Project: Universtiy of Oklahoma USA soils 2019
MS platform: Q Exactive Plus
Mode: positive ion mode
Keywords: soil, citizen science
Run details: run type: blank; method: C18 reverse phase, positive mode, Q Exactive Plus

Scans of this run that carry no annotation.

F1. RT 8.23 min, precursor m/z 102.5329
- m/z = 56.9655; ab = 999
- m/z = 79.0184; ab = 358
- m/z = 88.0234; ab = 149
- m/z = 70.0132; ab = 118
- m/z = 59.0609; ab = 38
- m/z = 60.0452; ab = 30
- m/z = 91.0280; ab = 24

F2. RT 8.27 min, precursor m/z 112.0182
- m/z = 89.0023; ab = 999
- m/z = 98.0076; ab = 646
- m/z = 112.0180; ab = 261
- m/z = 101.0117; ab = 77
- m/z = 79.9973; ab = 65
- m/z = 100.0144; ab = 64
- m/z = 88.0047; ab = 57
- m/z = 97.0100; ab = 54
- m/z = 70.0657; ab = 26
- m/z = 107.0125; ab = 25
- m/z = 59.9309; ab = 24

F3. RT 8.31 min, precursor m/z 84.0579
- m/z = 84.0560; ab = 999
- m/z = 56.0502; ab = 513

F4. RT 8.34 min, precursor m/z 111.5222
- m/z = 88.0046; ab = 999
- m/z = 97.0099; ab = 641
- m/z = 89.0023; ab = 397
- m/z = 98.0075; ab = 282
- m/z = 70.0656; ab = 67
- m/z = 100.0118; ab = 34
- m/z = 106.0148; ab = 33
- m/z = 56.9655; ab = 28

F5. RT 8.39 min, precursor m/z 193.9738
- m/z = 135.0441; ab = 999
- m/z = 58.0658; ab = 283
- m/z = 107.0494; ab = 184
- m/z = 176.0706; ab = 25

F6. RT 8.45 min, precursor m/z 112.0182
- m/z = 89.0024; ab = 999
- m/z = 98.0076; ab = 660
- m/z = 112.0181; ab = 285
- m/z = 101.0112; ab = 62
- m/z = 88.0047; ab = 53
- m/z = 97.0100; ab = 46
- m/z = 79.9971; ab = 42
- m/z = 107.0127; ab = 24

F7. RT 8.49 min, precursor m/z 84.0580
- m/z = 84.0560; ab = 999
- m/z = 56.0502; ab = 545
- m/z = 57.0536; ab = 52
- m/z = 68.8889; ab = 29

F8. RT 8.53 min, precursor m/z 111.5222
- m/z = 88.0046; ab = 999
- m/z = 97.0098; ab = 544
- m/z = 89.0023; ab = 503
- m/z = 98.0077; ab = 260
- m/z = 70.0657; ab = 93
- m/z = 100.0117; ab = 73
- m/z = 106.0150; ab = 50
- m/z = 57.9355; ab = 44
- m/z = 78.9995; ab = 41

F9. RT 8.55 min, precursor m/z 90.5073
- m/z = 72.0813; ab = 999
- m/z = 70.0657; ab = 60

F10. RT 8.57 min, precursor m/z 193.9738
- m/z = 135.0440; ab = 999
- m/z = 58.0658; ab = 248
- m/z = 107.0494; ab = 199
- m/z = 176.0702; ab = 46

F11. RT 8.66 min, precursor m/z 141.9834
- m/z = 118.9676; ab = 999
- m/z = 59.9308; ab = 433
- m/z = 141.9831; ab = 360
- m/z = 70.0657; ab = 123

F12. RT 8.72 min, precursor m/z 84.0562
- m/z = 84.0560; ab = 999
- m/z = 56.0502; ab = 430
- m/z = 57.0535; ab = 95

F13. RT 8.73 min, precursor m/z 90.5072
- m/z = 72.0813; ab = 999
- m/z = 70.0656; ab = 40

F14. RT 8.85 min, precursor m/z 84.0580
- m/z = 84.0560; ab = 999
- m/z = 56.0502; ab = 537
- m/z = 57.0535; ab = 249
- m/z = 67.9991; ab = 23

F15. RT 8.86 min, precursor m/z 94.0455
- m/z = 71.0296; ab = 999
- m/z = 80.0350; ab = 119
- m/z = 53.0393; ab = 78
- m/z = 74.9226; ab = 74

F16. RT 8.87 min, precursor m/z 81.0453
- m/z = 81.0452; ab = 999
- m/z = 54.0346; ab = 985
- m/z = 79.0549; ab = 202

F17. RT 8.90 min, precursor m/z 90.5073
- m/z = 72.0813; ab = 999
- m/z = 63.2545; ab = 40
- m/z = 82.4830; ab = 37

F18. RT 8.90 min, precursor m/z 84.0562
- m/z = 84.0560; ab = 999
- m/z = 56.0502; ab = 419
- m/z = 57.0535; ab = 193

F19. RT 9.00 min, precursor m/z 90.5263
- m/z = 72.0813; ab = 999
- m/z = 87.9012; ab = 76
- m/z = 70.0655; ab = 55

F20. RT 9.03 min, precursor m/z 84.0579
- m/z = 84.0560; ab = 999
- m/z = 57.0535; ab = 509
- m/z = 56.0502; ab = 479
- m/z = 67.0550; ab = 24
- m/z = 67.9396; ab = 23

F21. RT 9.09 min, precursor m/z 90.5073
- m/z = 72.0813; ab = 999
- m/z = 59.6558; ab = 39

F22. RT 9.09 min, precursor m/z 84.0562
- m/z = 84.0560; ab = 999
- m/z = 57.0536; ab = 572
- m/z = 56.0502; ab = 513
- m/z = 67.0295; ab = 20
- m/z = 67.0546; ab = 20

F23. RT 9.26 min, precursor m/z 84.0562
- m/z = 57.0535; ab = 999
- m/z = 84.0562; ab = 803
- m/z = 56.0502; ab = 614

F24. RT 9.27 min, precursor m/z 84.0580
- m/z = 57.0536; ab = 999
- m/z = 84.0562; ab = 803
- m/z = 56.0502; ab = 653

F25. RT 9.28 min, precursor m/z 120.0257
- m/z = 102.0917; ab = 999
- m/z = 93.0450; ab = 567
- m/z = 92.0495; ab = 163
- m/z = 54.0125; ab = 144

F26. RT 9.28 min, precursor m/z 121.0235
- m/z = 81.0452; ab = 999
- m/z = 94.0651; ab = 43
- m/z = 80.0497; ab = 39
- m/z = 67.0549; ab = 32

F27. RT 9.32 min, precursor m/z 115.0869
- m/z = 73.0767; ab = 999
- m/z = 59.0372; ab = 688
- m/z = 56.0502; ab = 436
- m/z = 115.0872; ab = 305
- m/z = 72.0813; ab = 278
- m/z = 70.0658; ab = 196
- m/z = 97.0766; ab = 190
- m/z = 82.0533; ab = 180
- m/z = 74.0607; ab = 165
- m/z = 69.0705; ab = 89
- m/z = 98.0603; ab = 75
- m/z = 59.0611; ab = 66
- m/z = 67.0297; ab = 63
- m/z = 56.0526; ab = 61

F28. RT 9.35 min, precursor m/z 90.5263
- m/z = 72.0813; ab = 999
- m/z = 70.0659; ab = 75
- m/z = 73.0842; ab = 53
- m/z = 65.0636; ab = 52

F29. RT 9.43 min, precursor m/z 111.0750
- m/z = 88.0046; ab = 999
- m/z = 97.0099; ab = 538
- m/z = 70.0657; ab = 291
- m/z = 78.9995; ab = 44
- m/z = 68.0501; ab = 34
- m/z = 83.0607; ab = 28
- m/z = 70.0407; ab = 27
- m/z = 69.0452; ab = 23
- m/z = 70.0294; ab = 22

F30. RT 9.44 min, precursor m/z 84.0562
- m/z = 57.0535; ab = 999
- m/z = 84.0562; ab = 548
- m/z = 56.0502; ab = 517
- m/z = 67.0548; ab = 24

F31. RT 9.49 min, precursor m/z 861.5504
- m/z = 163.1116; ab = 999
- m/z = 107.0494; ab = 659
- m/z = 415.1743; ab = 385
- m/z = 471.2373; ab = 276
- m/z = 527.3007; ab = 240
- m/z = 83.0496; ab = 221
- m/z = 149.0596; ab = 185
- m/z = 147.0804; ab = 140
- m/z = 219.1740; ab = 124
- m/z = 563.2274; ab = 121
- m/z = 619.2878; ab = 81
- m/z = 861.5466; ab = 79
- m/z = 581.2356; ab = 70
- m/z = 159.0810; ab = 63

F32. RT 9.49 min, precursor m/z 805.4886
- m/z = 163.1116; ab = 999
- m/z = 107.0493; ab = 681
- m/z = 415.1745; ab = 359
- m/z = 471.2374; ab = 228
- m/z = 83.0496; ab = 215
- m/z = 527.3006; ab = 206
- m/z = 149.0597; ab = 178
- m/z = 147.0802; ab = 176
- m/z = 563.2265; ab = 83
- m/z = 619.2869; ab = 59
- m/z = 159.0803; ab = 56
- m/z = 219.1741; ab = 48
- m/z = 205.1221; ab = 45
- m/z = 675.3511; ab = 27

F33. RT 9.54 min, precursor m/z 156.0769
- m/z = 110.0715; ab = 999
- m/z = 156.0806; ab = 652
- m/z = 69.0453; ab = 402
- m/z = 98.0478; ab = 240
- m/z = 58.0658; ab = 208
- m/z = 139.0741; ab = 138
- m/z = 114.0664; ab = 124
- m/z = 56.0502; ab = 67
- m/z = 70.0657; ab = 58
- m/z = 72.0813; ab = 49
- m/z = 98.0970; ab = 45
- m/z = 59.0611; ab = 41
- m/z = 98.0713; ab = 38
- m/z = 97.0769; ab = 38

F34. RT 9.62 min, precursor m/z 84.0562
- m/z = 57.0535; ab = 999
- m/z = 56.0502; ab = 555
- m/z = 84.0562; ab = 538

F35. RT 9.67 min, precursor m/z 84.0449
- m/z = 57.0536; ab = 999
- m/z = 84.0449; ab = 702
- m/z = 56.0502; ab = 539
- m/z = 67.0297; ab = 21

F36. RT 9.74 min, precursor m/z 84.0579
- m/z = 57.0535; ab = 999
- m/z = 84.0562; ab = 641
- m/z = 56.0502; ab = 588
- m/z = 67.0297; ab = 26
- m/z = 67.0549; ab = 25

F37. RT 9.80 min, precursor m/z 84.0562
- m/z = 57.0536; ab = 999
- m/z = 56.0502; ab = 589
- m/z = 84.0562; ab = 542
- m/z = 67.0297; ab = 24
- m/z = 67.0548; ab = 23

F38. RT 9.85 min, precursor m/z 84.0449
- m/z = 57.0536; ab = 999
- m/z = 84.0449; ab = 641
- m/z = 56.0502; ab = 513
- m/z = 67.0297; ab = 27
- m/z = 67.0549; ab = 21

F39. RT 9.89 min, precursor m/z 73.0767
- m/z = 73.0766; ab = 999
- m/z = 56.0502; ab = 578
- m/z = 56.0582; ab = 82
- m/z = 71.0474; ab = 14
- m/z = 71.0442; ab = 13

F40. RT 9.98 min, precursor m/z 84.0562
- m/z = 57.0535; ab = 999
- m/z = 84.0562; ab = 616
- m/z = 56.0502; ab = 566
- m/z = 67.0296; ab = 39
- m/z = 67.0548; ab = 33

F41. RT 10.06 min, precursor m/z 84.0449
- m/z = 57.0535; ab = 999
- m/z = 84.0449; ab = 668
- m/z = 56.0502; ab = 546
- m/z = 67.0296; ab = 45
- m/z = 67.0549; ab = 36

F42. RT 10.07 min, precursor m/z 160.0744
- m/z = 120.0557; ab = 999
- m/z = 160.0743; ab = 638
- m/z = 138.0662; ab = 607
- m/z = 93.0451; ab = 198
- m/z = 133.0635; ab = 189
- m/z = 119.0480; ab = 118
- m/z = 119.0609; ab = 104
- m/z = 133.0763; ab = 88
- m/z = 145.0509; ab = 45
- m/z = 92.0374; ab = 37
- m/z = 118.0402; ab = 34
- m/z = 86.0967; ab = 31
- m/z = 85.0765; ab = 29
- m/z = 137.0580; ab = 24

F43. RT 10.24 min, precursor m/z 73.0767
- m/z = 73.0766; ab = 999
- m/z = 56.0502; ab = 551
- m/z = 56.0582; ab = 75
- m/z = 58.0612; ab = 12

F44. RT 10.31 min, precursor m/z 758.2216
- m/z = 299.0612; ab = 999
- m/z = 91.0578; ab = 929
- m/z = 167.0553; ab = 509
- m/z = 73.0474; ab = 480
- m/z = 114.0736; ab = 356
- m/z = 225.0429; ab = 322
- m/z = 359.0276; ab = 317
- m/z = 149.0448; ab = 314
- m/z = 239.0952; ab = 233
- m/z = 429.0865; ab = 214
- m/z = 344.9757; ab = 195
- m/z = 283.0303; ab = 185
- m/z = 355.0710; ab = 158
- m/z = 281.0506; ab = 145

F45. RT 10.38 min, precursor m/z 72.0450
- m/z = 55.0550; ab = 999
- m/z = 57.0580; ab = 447
- m/z = 72.0449; ab = 392
- m/z = 55.0186; ab = 142
- m/z = 56.0501; ab = 74
- m/z = 53.0393; ab = 61
- m/z = 70.0657; ab = 56
- m/z = 54.0345; ab = 32

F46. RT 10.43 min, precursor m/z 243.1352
- m/z = 161.0820; ab = 999
- m/z = 202.1085; ab = 847
- m/z = 243.1385; ab = 532
- m/z = 220.1190; ab = 520
- m/z = 179.0932; ab = 235
- m/z = 120.0559; ab = 73
- m/z = 119.0606; ab = 68
- m/z = 134.0708; ab = 64
- m/z = 174.1028; ab = 58
- m/z = 206.0187; ab = 53
- m/z = 107.9444; ab = 51

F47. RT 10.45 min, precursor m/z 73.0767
- m/z = 73.0765; ab = 999
- m/z = 56.0502; ab = 699

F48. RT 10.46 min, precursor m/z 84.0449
- m/z = 57.0535; ab = 999
- m/z = 84.0449; ab = 798
- m/z = 56.0502; ab = 578
- m/z = 67.0297; ab = 37
- m/z = 67.0549; ab = 36

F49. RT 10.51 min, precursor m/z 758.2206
- m/z = 91.0577; ab = 999
- m/z = 299.0611; ab = 980
- m/z = 167.0552; ab = 535
- m/z = 73.0473; ab = 529
- m/z = 114.0734; ab = 338
- m/z = 225.0426; ab = 327
- m/z = 359.0274; ab = 311
- m/z = 149.0447; ab = 282
- m/z = 239.0946; ab = 227
- m/z = 344.9756; ab = 218
- m/z = 283.0296; ab = 210
- m/z = 429.0879; ab = 187
- m/z = 355.0691; ab = 170
- m/z = 415.0353; ab = 169

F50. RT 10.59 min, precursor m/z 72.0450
- m/z = 55.0550; ab = 999
- m/z = 57.0580; ab = 414
- m/z = 72.0449; ab = 388
- m/z = 55.0186; ab = 143
- m/z = 56.0502; ab = 79
- m/z = 70.0657; ab = 42
- m/z = 53.0392; ab = 37
- m/z = 54.0345; ab = 28

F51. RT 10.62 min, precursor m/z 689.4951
- m/z = 689.4943; ab = 999
- m/z = 465.2440; ab = 153
- m/z = 577.3701; ab = 102
- m/z = 353.1187; ab = 81
- m/z = 319.8001; ab = 21
- m/z = 332.7030; ab = 21
- m/z = 580.6669; ab = 21
- m/z = 51.9612; ab = 18
- m/z = 127.0066; ab = 18
- m/z = 202.2400; ab = 17

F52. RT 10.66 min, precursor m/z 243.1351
- m/z = 161.0821; ab = 999
- m/z = 202.1083; ab = 708
- m/z = 243.1348; ab = 608
- m/z = 220.1197; ab = 441
- m/z = 179.0923; ab = 349
- m/z = 120.0556; ab = 117
- m/z = 163.0980; ab = 91
- m/z = 175.0963; ab = 83
- m/z = 203.1149; ab = 77
- m/z = 134.0712; ab = 74
- m/z = 95.0608; ab = 70
- m/z = 93.0456; ab = 69
- m/z = 106.9506; ab = 58
- m/z = 52.9705; ab = 55

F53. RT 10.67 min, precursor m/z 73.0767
- m/z = 73.0765; ab = 999
- m/z = 56.0502; ab = 605
- m/z = 56.0582; ab = 79
- m/z = 58.0612; ab = 29

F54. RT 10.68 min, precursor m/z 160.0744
- m/z = 120.0557; ab = 999
- m/z = 138.0661; ab = 739
- m/z = 160.0741; ab = 738
- m/z = 133.0634; ab = 252
- m/z = 93.0450; ab = 224
- m/z = 119.0484; ab = 125
- m/z = 119.0605; ab = 100
- m/z = 92.0373; ab = 99
- m/z = 133.0757; ab = 72
- m/z = 132.0555; ab = 39
- m/z = 145.0510; ab = 31
- m/z = 85.0770; ab = 30
- m/z = 92.0498; ab = 26

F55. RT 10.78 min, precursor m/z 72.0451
- m/z = 55.0550; ab = 999
- m/z = 57.0580; ab = 428
- m/z = 72.0449; ab = 373
- m/z = 55.0186; ab = 160
- m/z = 56.0502; ab = 88
- m/z = 70.0657; ab = 56
- m/z = 53.0394; ab = 38
- m/z = 54.0345; ab = 21

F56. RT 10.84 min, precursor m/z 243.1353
- m/z = 161.0821; ab = 999
- m/z = 202.1084; ab = 915
- m/z = 243.1349; ab = 651
- m/z = 220.1193; ab = 417
- m/z = 120.0558; ab = 250
- m/z = 179.0931; ab = 154
- m/z = 134.0716; ab = 102
- m/z = 175.0965; ab = 94
- m/z = 201.1146; ab = 91
- m/z = 163.0970; ab = 76
- m/z = 149.0821; ab = 63
- m/z = 117.9693; ab = 62
- m/z = 216.1241; ab = 61
- m/z = 109.0646; ab = 53

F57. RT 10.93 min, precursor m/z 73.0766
- m/z = 73.0765; ab = 999
- m/z = 56.0502; ab = 621
- m/z = 70.9344; ab = 15

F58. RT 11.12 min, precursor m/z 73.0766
- m/z = 73.0765; ab = 999
- m/z = 56.0502; ab = 759
- m/z = 58.0613; ab = 19

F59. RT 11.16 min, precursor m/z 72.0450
- m/z = 55.0550; ab = 999
- m/z = 57.0580; ab = 409
- m/z = 72.0449; ab = 362
- m/z = 55.0186; ab = 201
- m/z = 56.0502; ab = 73
- m/z = 70.0657; ab = 43
- m/z = 53.0394; ab = 36
- m/z = 54.0345; ab = 23

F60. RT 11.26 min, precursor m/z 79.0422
- m/z = 52.0189; ab = 999
- m/z = 79.0421; ab = 144
